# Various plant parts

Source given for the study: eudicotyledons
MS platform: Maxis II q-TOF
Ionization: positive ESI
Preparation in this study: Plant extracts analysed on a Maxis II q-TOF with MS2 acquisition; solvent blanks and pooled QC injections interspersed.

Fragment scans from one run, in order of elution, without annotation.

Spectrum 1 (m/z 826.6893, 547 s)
229.1438 | 112 / 287.1991 | 45 / 313.2709 | 75 / 319.2984 | 149 / 336.3250 | 999 / 337.3266 | 140 / 467.3691 | 75 / 473.3604 | 462 / 474.3637 | 86

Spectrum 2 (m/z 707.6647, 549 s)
301.2874 | 42 / 319.2989 | 228 / 336.3253 | 999 / 337.3284 | 143

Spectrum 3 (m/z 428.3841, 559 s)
121.1038 | 580 / 125.0919 | 211 / 161.1336 | 311 / 163.1455 | 295 / 193.1607 | 368 / 323.2418 | 203 / 379.3024 | 248 / 393.3046 | 601 / 397.3097 | 999 / 409.3465 | 232 / 410.3789 | 241 / 411.2898 | 819 / 411.3291 | 485 / 428.3816 | 911

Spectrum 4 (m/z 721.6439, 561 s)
95.0858 | 141 / 109.1005 | 104 / 142.1591 | 738 / 175.1458 | 148 / 193.1585 | 185 / 210.1851 | 622 / 211.1715 | 104 / 212.2014 | 288 / 226.1800 | 161 / 228.1940 | 573 / 335.2943 | 381 / 336.3246 | 240 / 352.3199 | 999 / 353.3259 | 123

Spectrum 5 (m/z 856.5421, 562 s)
133.1007 | 457 / 142.1598 | 634 / 159.1184 | 439 / 210.1870 | 499 / 259.2040 | 764 / 275.2022 | 445 / 329.2510 | 524 / 333.2408 | 999 / 336.3249 | 792 / 349.2386 | 548 / 352.3211 | 412 / 469.3699 | 636 / 609.4545 | 557 / 856.5448 | 455

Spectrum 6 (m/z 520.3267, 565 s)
225.1251 | 34 / 267.1745 | 107 / 277.1574 | 58 / 285.1848 | 32 / 295.1690 | 303 / 296.1739 | 33 / 313.1798 | 999 / 314.1817 | 125

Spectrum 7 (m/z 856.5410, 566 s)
121.1006 | 357 / 133.1006 | 324 / 147.1163 | 339 / 159.1165 | 356 / 259.2057 | 676 / 269.1761 | 395 / 275.1994 | 642 / 333.2420 | 999 / 349.2374 | 557 / 527.3719 | 310 / 567.4033 | 322 / 609.4512 | 763 / 625.4493 | 351 / 856.5381 | 455

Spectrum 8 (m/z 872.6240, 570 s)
142.1588 | 264 / 210.1848 | 203 / 212.2013 | 83 / 267.1754 | 186 / 277.1592 | 125 / 295.1684 | 999 / 296.1740 | 106 / 313.1796 | 821 / 314.1827 | 90 / 319.2997 | 72 / 335.2919 | 113 / 336.3247 | 379 / 352.3202 | 193 / 383.2206 | 67

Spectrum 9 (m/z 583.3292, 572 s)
173.0950 | 148 / 175.0759 | 175 / 211.1125 | 159 / 217.1222 | 507 / 218.1250 | 153 / 249.1667 | 163 / 267.1731 | 500 / 277.1591 | 170 / 285.1843 | 174 / 295.1686 | 621 / 296.1717 | 187 / 313.1786 | 999 / 314.1825 | 264 / 583.3240 | 350

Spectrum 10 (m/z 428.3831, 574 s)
81.0699 | 166 / 95.0857 | 252 / 107.0838 | 172 / 147.1175 | 127 / 161.1331 | 203 / 189.1650 | 124 / 323.2392 | 408 / 393.2776 | 143 / 393.3145 | 166 / 409.3360 | 210 / 410.3500 | 198 / 411.2888 | 999 / 411.3246 | 729 / 412.2940 | 156

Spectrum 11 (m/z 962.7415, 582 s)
147.1187 | 38 / 189.1629 | 118 / 287.2023 | 34 / 383.2921 | 44 / 421.3449 | 70 / 437.3359 | 41 / 439.3563 | 999 / 440.3590 | 171 / 455.3482 | 750 / 456.3533 | 131 / 473.3568 | 36 / 490.3866 | 169 / 491.3912 | 47

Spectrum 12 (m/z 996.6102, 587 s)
119.0870 | 95 / 229.1439 | 161 / 267.1588 | 97 / 273.1865 | 161 / 297.1700 | 158 / 313.2725 | 999 / 314.2724 | 113 / 347.2209 | 167 / 373.1870 | 106 / 439.3554 | 160 / 440.3621 | 203 / 467.3741 | 198 / 507.4045 | 312 / 603.4565 | 107

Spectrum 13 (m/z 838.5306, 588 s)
125.0941 | 147 / 219.1723 | 611 / 275.1993 | 999 / 333.2435 | 436 / 349.2358 | 785 / 350.2406 | 158 / 352.3182 | 146 / 503.3306 | 365 / 543.3635 | 371 / 583.3967 | 192 / 607.4323 | 397 / 608.4393 | 171 / 623.4290 | 289 / 625.4456 | 486

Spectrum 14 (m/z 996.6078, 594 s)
95.0839 | 79 / 109.1017 | 86 / 119.0851 | 132 / 229.1438 | 278 / 241.1423 | 210 / 257.1910 | 90 / 273.1827 | 96 / 313.2730 | 999 / 314.2741 | 115 / 347.2198 | 91 / 467.3716 | 265 / 545.4214 | 124 / 587.4682 | 225 / 603.4585 | 149

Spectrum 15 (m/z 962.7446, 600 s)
135.1148 | 111 / 189.1660 | 91 / 287.2003 | 90 / 351.3081 | 105 / 379.3006 | 111 / 397.3066 | 116 / 437.3387 | 220 / 439.3591 | 99 / 455.3510 | 587 / 456.3470 | 110 / 473.3592 | 604 / 474.3667 | 93 / 490.3873 | 999 / 491.3897 | 156

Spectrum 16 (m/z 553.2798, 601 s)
123.0830 | 42 / 163.0751 | 176 / 207.1165 | 49 / 225.1279 | 64 / 249.1644 | 32 / 251.1415 | 41 / 267.1749 | 82 / 295.1699 | 199 / 313.1788 | 999 / 314.1826 | 112 / 355.1874 | 39 / 553.2783 | 175

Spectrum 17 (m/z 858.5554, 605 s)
133.1002 | 397 / 147.1162 | 411 / 259.2087 | 544 / 261.2159 | 468 / 269.1728 | 824 / 275.1984 | 512 / 333.2433 | 493 / 335.2556 | 786 / 349.2338 | 521 / 527.3688 | 545 / 609.4413 | 403 / 611.4678 | 999 / 627.4601 | 561 / 858.5511 | 692

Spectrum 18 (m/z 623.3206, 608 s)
157.1035 | 60 / 207.1162 | 71 / 211.1157 | 90 / 215.1046 | 58 / 225.1256 | 75 / 239.1727 | 62 / 249.1585 | 68 / 251.1418 | 77 / 267.1730 | 121 / 277.1575 | 111 / 295.1663 | 325 / 313.1781 | 999 / 314.1792 | 95 / 355.1911 | 58

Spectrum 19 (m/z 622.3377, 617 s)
145.0651 | 126 / 187.1092 | 275 / 215.1057 | 999 / 225.1278 | 97 / 227.1042 | 187 / 233.1175 | 94 / 239.1770 | 146 / 249.1626 | 109 / 253.1187 | 99 / 267.1740 | 660 / 277.1573 | 119 / 295.1678 | 904 / 296.1701 | 78 / 313.1765 | 286

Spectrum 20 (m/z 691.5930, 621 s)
109.0995 | 47 / 127.1122 | 48 / 135.1156 | 54 / 149.1352 | 45 / 191.1785 | 123 / 203.1773 | 98 / 205.1938 | 107 / 229.1938 | 67 / 247.2040 | 76 / 407.3682 | 73 / 425.3769 | 999 / 426.3797 | 304 / 443.3881 | 371 / 444.3878 | 92

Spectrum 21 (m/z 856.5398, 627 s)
121.0983 | 153 / 133.1006 | 125 / 159.1193 | 147 / 229.1443 | 174 / 241.1428 | 508 / 243.2130 | 119 / 269.1760 | 149 / 283.1523 | 162 / 335.2567 | 999 / 365.2332 | 157 / 529.3869 | 424 / 609.4581 | 167 / 625.4415 | 183 / 856.5428 | 125

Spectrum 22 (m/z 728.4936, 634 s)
81.0700 | 919 / 95.0850 | 727 / 97.0642 | 556 / 109.0986 | 631 / 121.1004 | 624 / 147.1144 | 633 / 149.1336 | 764 / 159.1159 | 667 / 161.1351 | 545 / 175.1474 | 553 / 227.1262 | 582 / 229.1445 | 876 / 261.2225 | 670 / 335.2553 | 999

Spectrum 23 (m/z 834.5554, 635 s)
227.1295 | 197 / 229.1423 | 381 / 231.1411 | 99 / 267.1594 | 90 / 273.1805 | 102 / 289.1784 | 90 / 297.1687 | 117 / 307.1870 | 102 / 313.2708 | 999 / 314.2756 | 139 / 323.1835 | 103 / 363.2143 | 99 / 467.3689 | 328 / 603.4521 | 126

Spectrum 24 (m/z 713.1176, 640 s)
123.1164 | 46 / 191.1792 | 87 / 203.1801 | 53 / 205.1955 | 46 / 229.1928 | 131 / 247.2048 | 299 / 248.2081 | 66 / 259.2052 | 156 / 421.3792 | 62 / 439.3913 | 999 / 440.3954 | 358 / 441.3919 | 85 / 457.4030 | 320 / 458.4051 | 89

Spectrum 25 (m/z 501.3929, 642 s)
183.1336 | 38 / 343.2208 | 135 / 345.2811 | 56 / 465.3441 | 37 / 466.3766 | 50 / 467.3531 | 107 / 467.3911 | 84 / 469.3655 | 437 / 470.3730 | 78 / 483.3391 | 56 / 483.3759 | 101 / 484.3900 | 999 / 485.3900 | 247 / 501.3903 | 359

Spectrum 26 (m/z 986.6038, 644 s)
133.1006 | 112 / 259.2087 | 160 / 261.2188 | 211 / 275.2020 | 193 / 333.2406 | 468 / 335.2565 | 999 / 336.2606 | 130 / 349.2397 | 167 / 489.3555 | 130 / 529.3864 | 255 / 569.4114 | 168 / 609.4494 | 108 / 611.4649 | 775 / 612.4661 | 151

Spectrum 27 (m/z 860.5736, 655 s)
119.0841 | 326 / 149.1302 | 456 / 229.1397 | 506 / 261.2218 | 778 / 269.1729 | 312 / 277.2147 | 312 / 335.2588 | 999 / 351.2482 | 311 / 383.3304 | 310 / 423.2828 | 480 / 489.3553 | 444 / 611.4704 | 491 / 613.4815 | 923 / 629.4754 | 362

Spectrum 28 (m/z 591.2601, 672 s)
95.0877 | 48 / 133.1002 | 25 / 143.0823 | 27 / 145.0992 | 25 / 175.1108 | 25 / 177.1307 | 28 / 295.1730 | 38 / 299.2745 | 29 / 313.1794 | 38 / 393.3541 | 62 / 411.3618 | 249 / 412.3653 | 54 / 429.3714 | 62 / 591.2594 | 999

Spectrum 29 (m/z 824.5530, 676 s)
95.0881 | 118 / 269.1726 | 267 / 275.2018 | 242 / 283.1885 | 141 / 309.2032 | 107 / 335.2572 | 999 / 336.2607 | 140 / 338.3519 | 112 / 349.2372 | 408 / 529.3923 | 337 / 569.4172 | 333 / 609.4515 | 387 / 610.4562 | 150 / 627.4594 | 281

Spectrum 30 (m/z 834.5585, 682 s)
105.0711 | 87 / 109.1009 | 100 / 229.1474 | 114 / 255.1590 | 173 / 267.1584 | 579 / 273.1876 | 118 / 297.1709 | 134 / 313.1789 | 107 / 313.2734 | 999 / 467.3799 | 162 / 507.4115 | 212 / 523.4005 | 95 / 535.4029 | 128 / 834.5572 | 109

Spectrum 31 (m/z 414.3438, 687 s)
121.1001 | 171 / 163.1475 | 197 / 210.1115 | 605 / 228.1223 | 375 / 255.1726 | 190 / 266.1758 | 313 / 267.1793 | 210 / 293.2262 | 207 / 311.2387 | 696 / 313.2528 | 640 / 319.2979 | 281 / 361.3025 | 487 / 379.3008 | 999 / 397.3091 | 504

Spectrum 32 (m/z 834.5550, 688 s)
119.0847 | 100 / 227.1297 | 105 / 229.1442 | 156 / 273.1860 | 161 / 313.2735 | 999 / 314.2760 | 97 / 347.2195 | 92 / 365.2325 | 82 / 467.3711 | 196 / 507.4040 | 337 / 585.4523 | 78 / 587.4675 | 120 / 603.4625 | 88 / 834.5549 | 132

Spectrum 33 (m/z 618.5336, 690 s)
149.1326 | 73 / 159.1158 | 74 / 161.1343 | 131 / 175.1466 | 107 / 189.1635 | 82 / 191.1808 | 426 / 192.1840 | 59 / 193.1601 | 55 / 203.1790 | 112 / 365.3196 | 148 / 383.3308 | 999 / 384.3346 | 216 / 401.3410 | 225 / 418.3684 | 102

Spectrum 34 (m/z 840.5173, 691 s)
95.0835 | 36 / 109.0999 | 39 / 133.1008 | 35 / 159.1189 | 44 / 217.1630 | 41 / 301.0954 | 51 / 335.2535 | 71 / 335.2975 | 41 / 365.2278 | 36 / 497.3040 | 56 / 681.4209 | 244 / 682.4194 | 135 / 806.5272 | 38 / 840.5131 | 999

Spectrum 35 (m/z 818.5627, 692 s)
133.1010 | 88 / 239.1650 | 80 / 241.1423 | 277 / 273.1887 | 216 / 289.1804 | 75 / 307.1934 | 64 / 313.2749 | 999 / 347.2189 | 122 / 365.2338 | 111 / 479.3768 | 95 / 585.4410 | 64 / 587.4691 | 223 / 603.4614 | 98 / 604.4615 | 71

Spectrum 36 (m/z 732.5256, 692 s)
95.0854 | 529 / 109.1008 | 744 / 121.1000 | 362 / 135.1229 | 281 / 145.1017 | 283 / 155.1095 | 324 / 161.1350 | 345 / 229.1444 | 734 / 241.1448 | 693 / 263.2387 | 310 / 275.2000 | 283 / 283.1514 | 276 / 337.2707 | 999 / 732.5205 | 628

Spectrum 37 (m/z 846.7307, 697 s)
175.1485 | 32 / 191.1791 | 97 / 203.1795 | 32 / 247.2086 | 49 / 379.3372 | 124 / 397.3464 | 999 / 398.3479 | 147 / 414.3701 | 50 / 415.3570 | 195 / 416.3599 | 32 / 432.3838 | 471 / 433.3884 | 74

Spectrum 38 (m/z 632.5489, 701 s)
107.0844 | 54 / 125.0960 | 275 / 175.1479 | 79 / 189.1623 | 85 / 191.1787 | 265 / 203.1799 | 81 / 205.1959 | 69 / 217.1943 | 70 / 379.3366 | 167 / 383.3323 | 154 / 397.3481 | 999 / 398.3484 | 253 / 415.3588 | 168 / 432.3849 | 254

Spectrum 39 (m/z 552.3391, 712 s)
107.0498 | 184 / 133.0660 | 303 / 147.0793 | 95 / 193.0948 | 108 / 203.1432 | 257 / 225.1288 | 136 / 253.1224 | 83 / 267.1765 | 204 / 295.1702 | 336 / 296.1714 | 122 / 313.1807 | 999 / 314.1833 | 410 / 331.1884 | 83 / 552.3406 | 489

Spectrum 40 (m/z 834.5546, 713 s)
227.1274 | 208 / 267.1609 | 154 / 269.1759 | 114 / 273.1833 | 248 / 274.1931 | 115 / 313.2734 | 999 / 314.2739 | 137 / 347.2202 | 159 / 507.4029 | 100 / 585.4572 | 104 / 587.4626 | 286 / 588.4728 | 102 / 603.4628 | 152 / 604.4739 | 268

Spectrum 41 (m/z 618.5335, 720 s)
149.1328 | 49 / 161.1342 | 84 / 163.1488 | 51 / 175.1492 | 47 / 191.1799 | 152 / 203.1799 | 76 / 205.1949 | 45 / 207.1753 | 43 / 217.1950 | 42 / 365.3210 | 132 / 383.3315 | 999 / 384.3352 | 245 / 401.3417 | 159 / 418.3682 | 115

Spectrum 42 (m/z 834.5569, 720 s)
239.2374 | 124 / 241.1440 | 382 / 269.1746 | 179 / 273.1857 | 132 / 283.1586 | 110 / 313.2745 | 999 / 314.2764 | 103 / 347.2220 | 103 / 365.2303 | 76 / 467.3709 | 99 / 479.3730 | 127 / 507.4053 | 334 / 508.4046 | 102 / 834.5648 | 127

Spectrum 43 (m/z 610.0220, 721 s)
149.1332 | 71 / 161.1329 | 130 / 163.1482 | 69 / 175.1474 | 41 / 179.1428 | 35 / 191.1801 | 143 / 203.1799 | 105 / 205.1945 | 62 / 217.1945 | 43 / 365.3198 | 152 / 383.3311 | 999 / 384.3355 | 213 / 400.3568 | 107 / 401.3456 | 101

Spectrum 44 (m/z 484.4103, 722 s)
95.0856 | 31 / 123.1169 | 36 / 135.1165 | 36 / 247.2082 | 32 / 259.2055 | 52 / 407.3641 | 36 / 425.3827 | 115 / 426.3761 | 38 / 449.3473 | 39 / 465.3783 | 31 / 466.3795 | 68 / 467.3499 | 78 / 467.3971 | 49 / 484.4153 | 999

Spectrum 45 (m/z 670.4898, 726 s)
93.0691 | 562 / 109.1008 | 999 / 119.0852 | 622 / 121.1018 | 517 / 133.1047 | 577 / 135.1186 | 619 / 139.1116 | 752 / 147.1162 | 555 / 149.1334 | 799 / 175.1479 | 531 / 191.1784 | 564 / 309.2433 | 577 / 441.3704 | 500 / 585.4478 | 570

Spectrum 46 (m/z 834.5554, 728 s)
95.0884 | 208 / 133.1008 | 168 / 149.0995 | 186 / 161.1360 | 163 / 241.1501 | 221 / 269.1753 | 282 / 273.1878 | 280 / 313.2754 | 999 / 347.2241 | 192 / 365.2372 | 182 / 507.4046 | 339 / 587.4653 | 659 / 588.4723 | 207 / 604.4747 | 271

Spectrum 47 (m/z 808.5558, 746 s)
121.1011 | 69 / 123.1175 | 67 / 147.1178 | 86 / 149.1343 | 83 / 175.1474 | 66 / 259.2069 | 266 / 261.2228 | 86 / 331.2235 | 60 / 333.2431 | 451 / 335.2585 | 542 / 336.2647 | 64 / 593.4550 | 76 / 611.4699 | 999 / 612.4718 | 180

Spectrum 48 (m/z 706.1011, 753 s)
109.1013 | 76 / 149.1336 | 49 / 161.1328 | 61 / 163.1493 | 60 / 175.1484 | 51 / 187.1494 | 48 / 191.1804 | 67 / 207.1754 | 64 / 217.1958 | 121 / 407.3696 | 147 / 425.3806 | 326 / 426.3826 | 119 / 441.3766 | 999 / 442.3795 | 260

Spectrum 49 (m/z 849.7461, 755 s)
123.1169 | 153 / 149.1313 | 121 / 229.1955 | 325 / 241.1959 | 170 / 247.2065 | 999 / 259.2067 | 532 / 297.2583 | 140 / 315.2693 | 159 / 325.2893 | 239 / 343.3022 | 400 / 407.3745 | 166 / 425.3783 | 520 / 493.4427 | 286 / 849.7535 | 799

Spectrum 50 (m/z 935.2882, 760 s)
229.1960 | 49 / 247.2072 | 92 / 259.2071 | 49 / 425.3809 | 439 / 426.3837 | 132 / 441.3771 | 999 / 442.3792 | 255 / 443.3812 | 39

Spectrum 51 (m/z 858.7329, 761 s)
135.1135 | 51 / 205.1946 | 59 / 229.1957 | 80 / 247.2053 | 178 / 259.2076 | 88 / 369.3143 | 62 / 383.3307 | 340 / 384.3297 | 59 / 395.3669 | 106 / 401.3406 | 165 / 423.3606 | 155 / 441.3729 | 999 / 442.3782 | 221 / 823.6943 | 93

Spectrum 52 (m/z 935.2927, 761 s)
229.1964 | 39 / 247.2079 | 91 / 259.2075 | 49 / 425.3818 | 558 / 426.3837 | 139 / 441.3781 | 999 / 442.3798 | 327 / 443.3827 | 43

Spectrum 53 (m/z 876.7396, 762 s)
135.1167 | 37 / 191.1813 | 38 / 241.1965 | 42 / 247.2077 | 121 / 259.2054 | 83 / 369.3167 | 42 / 383.3287 | 199 / 395.3659 | 49 / 401.3477 | 80 / 423.3679 | 41 / 425.3805 | 339 / 426.3842 | 75 / 441.3745 | 999 / 442.3780 | 88

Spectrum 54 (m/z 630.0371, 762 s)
149.1326 | 164 / 191.1801 | 426 / 203.1822 | 217 / 205.1976 | 278 / 229.1952 | 228 / 247.2062 | 289 / 259.2049 | 231 / 365.3200 | 164 / 383.3326 | 999 / 384.3329 | 163 / 395.3684 | 543 / 396.3728 | 152 / 411.3300 | 203 / 413.3779 | 212

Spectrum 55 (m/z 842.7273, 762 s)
109.1011 | 324 / 191.1821 | 379 / 203.1796 | 285 / 205.1971 | 499 / 229.1972 | 436 / 247.2102 | 475 / 259.2065 | 580 / 383.3318 | 405 / 395.3665 | 511 / 396.3730 | 282 / 407.3712 | 447 / 425.3782 | 566 / 807.7037 | 999 / 808.7035 | 360

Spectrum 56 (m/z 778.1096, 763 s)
95.0855 | 50 / 123.1165 | 51 / 191.1815 | 321 / 203.1798 | 96 / 229.1973 | 95 / 247.2050 | 102 / 249.1857 | 88 / 259.2072 | 79 / 425.3788 | 415 / 426.3822 | 141 / 439.3589 | 999 / 440.3621 | 351 / 441.3733 | 716 / 442.3783 | 285

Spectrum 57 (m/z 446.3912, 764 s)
133.1040 | 49 / 135.1191 | 91 / 163.1494 | 51 / 175.1522 | 47 / 191.1798 | 349 / 203.1805 | 132 / 205.1956 | 154 / 207.1766 | 69 / 217.1964 | 58 / 247.2121 | 64 / 411.3256 | 401 / 411.3650 | 999 / 412.3651 | 231 / 429.3715 | 153

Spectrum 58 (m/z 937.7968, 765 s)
229.1972 | 77 / 247.2061 | 164 / 248.2114 | 75 / 259.2067 | 83 / 260.2108 | 58 / 425.3788 | 438 / 426.3833 | 539 / 427.3868 | 315 / 428.3862 | 66 / 441.3755 | 817 / 442.3778 | 999 / 443.3820 | 579 / 444.3847 | 157 / 481.3658 | 112

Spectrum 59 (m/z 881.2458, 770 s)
191.1802 | 224 / 203.1798 | 180 / 229.1967 | 240 / 241.1970 | 181 / 247.2061 | 327 / 259.2075 | 276 / 365.3217 | 211 / 383.3324 | 999 / 384.3352 | 312 / 407.3701 | 314 / 425.3805 | 795 / 426.3827 | 251 / 441.3743 | 877 / 442.3796 | 321

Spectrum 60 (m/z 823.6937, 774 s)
109.1008 | 105 / 161.1320 | 88 / 191.1816 | 172 / 203.1817 | 98 / 205.1975 | 105 / 229.1972 | 130 / 247.2078 | 157 / 365.3236 | 202 / 366.3272 | 99 / 383.3336 | 999 / 384.3350 | 309 / 423.3624 | 102 / 441.3765 | 175 / 823.6985 | 156
